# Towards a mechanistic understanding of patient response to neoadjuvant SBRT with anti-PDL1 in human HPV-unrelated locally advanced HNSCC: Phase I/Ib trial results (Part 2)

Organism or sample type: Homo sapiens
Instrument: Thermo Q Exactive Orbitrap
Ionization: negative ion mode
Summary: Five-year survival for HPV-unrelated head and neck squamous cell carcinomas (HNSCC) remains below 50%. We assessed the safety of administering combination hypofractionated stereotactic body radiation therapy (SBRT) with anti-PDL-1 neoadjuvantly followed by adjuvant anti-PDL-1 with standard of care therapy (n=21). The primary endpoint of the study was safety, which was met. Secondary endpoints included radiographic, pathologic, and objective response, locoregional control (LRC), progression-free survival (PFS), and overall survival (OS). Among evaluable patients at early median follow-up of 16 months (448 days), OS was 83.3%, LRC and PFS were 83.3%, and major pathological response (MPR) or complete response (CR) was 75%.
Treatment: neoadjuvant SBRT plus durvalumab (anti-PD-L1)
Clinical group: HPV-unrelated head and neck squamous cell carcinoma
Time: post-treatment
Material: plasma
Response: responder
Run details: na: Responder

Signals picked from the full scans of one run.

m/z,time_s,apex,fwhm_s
140.899,293,5.1e3,17
171.040,294,6.0e3,7
184.949,294,3.7e3,3
280.989,295,4.4e3,5
115.002,295,6.9e3,5
239.077,295,5.3e3,5
116.070,295,5.2e3,5
172.917,295,4.7e3,4
76.011,295,4.0e3,3
138.909,295,3.5e3,5
201.077,296,4.1e3,4
189.041,297,3.9e3,5
290.775,297,4.9e3,8
125.023,298,3.6e3,5
198.905,298,5.7e3,6
